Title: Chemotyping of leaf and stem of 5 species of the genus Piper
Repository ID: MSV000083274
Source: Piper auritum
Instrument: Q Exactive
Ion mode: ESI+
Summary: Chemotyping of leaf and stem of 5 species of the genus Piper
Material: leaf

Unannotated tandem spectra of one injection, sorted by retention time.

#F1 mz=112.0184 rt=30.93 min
'89.0025' '100', '98.0077' '57', '106.0933' '3'

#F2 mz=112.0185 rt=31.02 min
'89.0025' '100', '98.0076' '55'

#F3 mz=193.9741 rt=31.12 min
'58.0660' '25', '59.0499' '29', '108.9615' '45', '130.0168' '89', '135.0442' '100', '142.9782' '11', '148.0276' '14', '152.9486' '37', '170.9586' '54', '170.9735' '55'

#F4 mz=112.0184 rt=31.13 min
'89.0026' '100', '91.0189' '4', '98.0076' '55', '104.0568' '5'

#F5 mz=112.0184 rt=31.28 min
'84.0812' '4', '89.0025' '100', '96.0173' '4', '98.0077' '61'

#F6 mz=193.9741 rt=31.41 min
'58.0659' '28', '59.0500' '35', '60.0534' '14', '108.9615' '63', '130.0170' '100', '135.0444' '99', '135.1171' '16', '152.9471' '48', '170.9613' '48', '170.9733' '45'

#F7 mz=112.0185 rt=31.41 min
'70.0655' '5', '89.0024' '100', '95.0238' '7', '98.0078' '72'

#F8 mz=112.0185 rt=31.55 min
'68.0426' '4', '68.0503' '5', '83.0002' '4', '89.0024' '100', '98.0077' '66'

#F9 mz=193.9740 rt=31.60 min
'58.0659' '27', '59.0500' '34', '107.9602' '9', '108.9616' '50', '130.0168' '78', '135.0443' '100', '148.0276' '11', '152.9487' '33', '170.9589' '48', '170.9733' '61'

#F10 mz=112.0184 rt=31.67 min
'53.0195' '4', '89.0025' '100', '98.0079' '78'

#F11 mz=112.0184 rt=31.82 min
'88.0048' '4', '89.0026' '100', '98.0077' '40', '100.0116' '4'

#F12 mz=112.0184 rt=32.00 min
'88.0049' '4', '89.0025' '100', '97.0232' '4', '98.0079' '47'

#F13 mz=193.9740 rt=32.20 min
'58.0659' '32', '59.0499' '32', '101.0601' '13', '108.9614' '45', '130.0170' '90', '135.0441' '100', '148.0276' '24', '152.9491' '37', '170.9588' '52', '170.9720' '52'

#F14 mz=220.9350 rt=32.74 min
'59.0499' '7', '80.9486' '5', '87.0449' '10', '90.9772' '100', '101.0602' '3'

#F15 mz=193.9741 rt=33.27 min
'58.0658' '31', '59.0499' '37', '108.9610' '45', '130.0172' '80', '135.0442' '100', '135.1170' '11', '148.0274' '12', '152.9475' '38', '170.9589' '44', '170.9733' '37'

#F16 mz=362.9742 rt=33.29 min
'72.0815' '5', '73.0292' '4', '88.0221' '15', '90.0180' '5', '116.0533' '68', '117.0571' '3', '118.0490' '27', '231.9709' '14', '233.9668' '12', '362.9743' '100'

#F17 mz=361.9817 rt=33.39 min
'59.9910' '3', '72.0814' '3', '88.0222' '16', '89.0257' '4', '116.0532' '57', '117.0569' '30', '118.0489' '4', '231.9709' '12', '232.9737' '10', '361.9801' '100'

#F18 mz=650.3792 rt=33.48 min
'77.0060' '11', '89.0603' '10', '95.0165' '24', '145.0682' '15', '147.0473' '100', '189.0943' '9', '191.0737' '26', '239.0953' '9', '453.2519' '20', '650.3800' '11'

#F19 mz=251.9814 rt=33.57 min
'59.0499' '3', '80.9485' '16', '101.0603' '14', '116.0533' '10', '148.0250' '8', '177.9749' '6', '210.9538' '4', '227.9572' '2', '228.9653' '100', '251.9814' '16'

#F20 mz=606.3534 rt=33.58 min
'77.0060' '12', '89.0603' '7', '95.0165' '20', '117.0733' '6', '145.0682' '17', '147.0473' '100', '189.0941' '8', '191.0736' '27', '409.2258' '26', '606.3521' '8'

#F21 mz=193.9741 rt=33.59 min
'58.0660' '27', '59.0499' '38', '108.9614' '49', '130.0171' '86', '135.0442' '100', '135.1170' '28', '141.9704' '25', '152.9487' '37', '170.9595' '51', '170.9733' '28'

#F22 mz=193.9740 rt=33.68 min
'58.0659' '41', '59.0499' '42', '108.9615' '61', '130.0170' '100', '135.0440' '91', '135.1172' '16', '148.0275' '31', '152.9477' '30', '170.9586' '54', '170.9733' '42'

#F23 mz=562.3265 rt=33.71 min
'77.0060' '16', '95.0165' '28', '117.0735' '9', '145.0681' '36', '147.0473' '100', '189.0943' '22', '191.0737' '16', '235.0998' '11', '239.0954' '7', '365.1993' '43'

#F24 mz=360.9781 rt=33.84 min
'59.9910' '3', '72.0815' '5', '88.0221' '19', '116.0532' '89', '118.0490' '7', '229.9733' '4', '231.9708' '24', '285.0333' '2', '360.9776' '100'

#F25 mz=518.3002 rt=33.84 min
'77.0060' '18', '95.0164' '31', '117.0735' '11', '145.0680' '100', '147.0473' '51', '189.0942' '35', '191.0735' '15', '233.1206' '21', '239.0950' '8', '321.1729' '78'

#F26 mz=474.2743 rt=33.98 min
'77.0061' '12', '89.0602' '8', '95.0165' '20', '117.0729' '4', '145.0681' '25', '147.0473' '30', '189.0943' '100', '235.0997' '4', '239.0952' '5', '277.1468' '86'

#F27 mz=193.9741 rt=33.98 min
'58.0659' '25', '59.0499' '45', '101.0603' '10', '108.9616' '41', '130.0169' '75', '135.0441' '100', '141.9703' '12', '152.9489' '26', '170.9594' '56', '170.9734' '24'

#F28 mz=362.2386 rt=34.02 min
'59.9910' '1', '72.0814' '2', '88.0222' '7', '90.9770' '3', '116.0532' '25', '117.0570' '11', '118.0490' '3', '231.9709' '5', '232.9732' '4', '362.2382' '100'

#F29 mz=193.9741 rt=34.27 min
'58.0659' '35', '59.0500' '37', '60.0534' '27', '108.9617' '58', '112.0066' '22', '130.0168' '67', '135.0442' '100', '152.9478' '41', '170.9590' '51', '170.9735' '35'

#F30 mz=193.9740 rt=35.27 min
'58.0659' '31', '59.0500' '40', '101.0604' '20', '108.9613' '42', '130.0172' '67', '135.0443' '100', '135.1174' '23', '148.0278' '23', '152.9479' '29', '170.9593' '46'
